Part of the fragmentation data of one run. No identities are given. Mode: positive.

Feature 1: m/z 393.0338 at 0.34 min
* 293.019 (0.15)
* 277.029 (0.01)
* 276.008 (0.02)
* 275.007 (0.23)
* 257.997 (0.01)
* 256.995 (0.03)
* 232.976 (0.02)
* 232.001 (0.01)
* 211.013 (0.12)
* 194.005 (0.05)
* 193.002 (0.68)
* 190.964 (0.01)
* 176.999 (0.02)
* 175.994 (0.05)
* 174.992 (1.00)
* 172.953 (0.01)
* 162.964 (0.01)
* 158.984 (0.01)
* 157.981 (0.06)
* 156.980 (0.87)
* 154.017 (0.02)
* 151.981 (0.02)
* 149.027 (0.01)
* 144.960 (0.01)
* 138.970 (0.09)
* 128.986 (0.04)
* 110.975 (0.02)

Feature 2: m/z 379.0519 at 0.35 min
* 293.018 (0.05)
* 279.034 (0.10)
* 275.009 (0.07)
* 261.024 (0.22)
* 260.035 (0.08)
* 259.027 (0.16)
* 243.014 (0.05)
* 241.011 (0.07)
* 233.024 (0.18)
* 211.014 (0.12)
* 194.006 (0.10)
* 193.001 (0.55)
* 190.964 (0.09)
* 179.012 (0.18)
* 174.991 (1.00)
* 161.006 (0.09)
* 159.008 (0.12)
* 157.984 (0.05)
* 156.981 (0.69)
* 151.022 (0.08)
* 149.017 (0.05)
* 138.973 (0.09)
* 131.004 (0.06)
* 128.985 (0.06)
* 100.990 (0.05)

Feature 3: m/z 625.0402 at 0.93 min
* 623.031 (0.19)
* 622.029 (1.00)
* 558.017 (0.04)
* 541.011 (0.01)
* 540.006 (0.12)
* 477.989 (0.05)
* 475.995 (0.02)
* 455.987 (0.02)
* 415.974 (0.02)
* 413.977 (0.02)
* 393.971 (0.02)
* 331.953 (0.01)

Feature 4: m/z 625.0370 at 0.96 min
* 623.032 (0.18)
* 622.029 (1.00)
* 558.018 (0.04)
* 541.010 (0.02)
* 540.006 (0.12)
* 477.989 (0.05)
* 475.995 (0.03)
* 455.987 (0.03)
* 415.972 (0.02)
* 413.977 (0.02)
* 393.971 (0.03)
* 351.962 (0.01)
* 331.953 (0.01)

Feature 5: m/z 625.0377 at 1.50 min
* 623.032 (0.19)
* 622.028 (1.00)
* 558.015 (0.04)
* 541.009 (0.02)
* 540.006 (0.13)
* 477.989 (0.05)
* 475.992 (0.02)
* 455.986 (0.02)
* 415.973 (0.02)
* 413.976 (0.02)
* 393.969 (0.03)
* 351.961 (0.01)
* 331.953 (0.02)

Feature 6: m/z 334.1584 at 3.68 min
* 334.155 (0.21)
* 319.123 (0.04)
* 317.134 (0.44)
* 316.150 (0.12)
* 300.129 (0.05)
* 299.123 (0.07)
* 289.132 (0.05)
* 197.078 (0.04)
* 166.053 (0.10)
* 165.048 (1.00)
* 164.041 (0.67)
* 163.031 (0.08)
* 149.096 (0.06)
* 123.080 (0.07)

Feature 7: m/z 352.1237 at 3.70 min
* 275.074 (0.05)
* 171.058 (0.16)
* 163.031 (0.10)
* 146.079 (0.08)
* 145.076 (1.00)

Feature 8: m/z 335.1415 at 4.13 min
* 335.142 (0.44)
* 318.138 (0.11)
* 317.130 (0.28)
* 275.127 (0.05)
* 241.037 (0.05)
* 204.068 (0.05)
* 166.051 (0.16)
* 165.047 (1.00)
* 164.039 (0.69)
* 163.033 (0.10)
* 146.063 (0.07)
* 139.007 (0.05)
* 137.054 (0.06)

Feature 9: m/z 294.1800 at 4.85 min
* 280.077 (0.04)
* 279.074 (1.00)
* 277.077 (0.02)
* 264.051 (0.21)
* 259.068 (0.09)
* 239.062 (0.05)
* 211.069 (0.02)
* 210.079 (0.04)
* 159.041 (0.01)

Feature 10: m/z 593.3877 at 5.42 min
* 593.389 (1.00)
* 209.075 (0.04)
* 135.044 (0.05)
* 80.948 (0.04)

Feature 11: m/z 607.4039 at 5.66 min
* 607.402 (1.00)
* 437.192 (0.03)
* 237.114 (0.03)
* 197.080 (0.03)

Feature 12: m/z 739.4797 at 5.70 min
* 739.483 (1.00)
* 438.198 (0.07)
* 437.191 (0.18)
* 327.180 (0.04)
* 302.993 (0.04)

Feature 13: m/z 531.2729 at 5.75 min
* 437.189 (0.01)
* 264.131 (0.02)
* 263.128 (0.09)
* 157.100 (0.02)
* 145.101 (0.01)
* 135.079 (0.04)
* 134.068 (0.02)
* 133.065 (0.17)
* 129.054 (0.02)
* 120.089 (0.11)
* 119.086 (1.00)
* 117.070 (0.01)
* 111.045 (0.03)
* 107.086 (0.03)
* 103.055 (0.01)
* 91.054 (0.02)
* 85.031 (0.01)

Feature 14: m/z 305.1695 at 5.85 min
* 305.167 (0.40)
* 166.049 (0.10)
* 165.048 (1.00)
* 164.040 (0.73)
* 163.033 (0.07)
* 133.074 (0.03)
* 132.069 (0.07)
* 109.064 (0.03)
* 93.070 (0.03)

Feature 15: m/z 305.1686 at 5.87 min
* 305.167 (0.38)
* 167.044 (0.06)
* 166.050 (0.13)
* 165.047 (1.00)
* 164.040 (0.90)
* 163.033 (0.15)
* 132.069 (0.05)
* 93.071 (0.05)
* 81.074 (0.05)

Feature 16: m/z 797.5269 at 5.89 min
* 797.521 (1.00)
* 795.447 (0.03)
* 794.455 (0.05)
* 453.176 (0.04)
* 439.190 (0.04)
* 438.198 (0.19)
* 437.193 (0.76)
* 385.184 (0.09)
* 383.180 (0.03)
* 381.186 (0.07)
* 237.112 (0.04)
* 162.997 (0.03)

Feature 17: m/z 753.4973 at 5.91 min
* 753.498 (1.00)
* 439.197 (0.02)
* 438.199 (0.09)
* 437.194 (0.42)
* 237.108 (0.02)

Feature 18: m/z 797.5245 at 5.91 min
* 797.525 (1.00)
* 794.445 (0.03)
* 439.198 (0.03)
* 438.197 (0.12)
* 437.194 (0.48)
* 381.191 (0.02)
* 267.117 (0.03)
* 165.054 (0.03)

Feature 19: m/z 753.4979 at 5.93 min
* 753.496 (1.00)
* 438.194 (0.12)
* 437.194 (0.31)
* 339.170 (0.02)
* 281.154 (0.02)

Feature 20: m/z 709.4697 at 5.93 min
* 709.470 (1.00)
* 438.191 (0.03)
* 437.194 (0.11)
* 179.067 (0.02)
* 123.083 (0.02)

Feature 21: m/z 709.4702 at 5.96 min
* 709.471 (1.00)
* 498.288 (0.02)
* 438.195 (0.02)
* 437.194 (0.11)
* 356.179 (0.01)
* 295.152 (0.03)

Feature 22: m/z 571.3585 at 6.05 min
* 571.359 (1.00)
* 311.140 (0.05)
* 295.147 (0.04)
* 293.141 (0.05)
* 235.128 (0.06)
* 197.080 (0.05)
* 195.100 (0.05)
* 139.003 (0.05)
* 123.039 (0.07)

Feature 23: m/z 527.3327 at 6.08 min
* 527.331 (1.00)
* 342.160 (0.07)
* 281.137 (0.07)
* 237.110 (0.08)
* 195.103 (0.05)
* 159.146 (0.06)
* 101.097 (0.07)
* 89.062 (0.15)

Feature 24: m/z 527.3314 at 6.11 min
* 527.329 (1.00)
* 525.320 (0.04)
* 524.317 (0.04)
* 151.070 (0.05)
* 123.041 (0.09)
* 89.060 (0.13)

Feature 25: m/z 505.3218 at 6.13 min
* 133.086 (1.00)

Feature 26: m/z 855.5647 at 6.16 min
* 855.568 (1.00)

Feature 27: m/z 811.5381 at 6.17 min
* 811.539 (1.00)
* 381.155 (0.02)
* 123.042 (0.02)

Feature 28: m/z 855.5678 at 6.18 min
* 855.565 (1.00)
* 209.076 (0.03)

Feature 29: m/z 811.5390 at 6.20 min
* 811.540 (1.00)
* 209.080 (0.02)

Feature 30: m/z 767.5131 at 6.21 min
* 767.514 (1.00)
* 237.109 (0.01)

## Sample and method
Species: Diceros bicornis
Instrument: maXis
Preparation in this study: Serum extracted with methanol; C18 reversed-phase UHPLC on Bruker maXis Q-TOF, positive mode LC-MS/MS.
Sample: material: serum; treatment: digested; extract: methanol
Study: SD Zoo - Rhino serum - 2020
Accession: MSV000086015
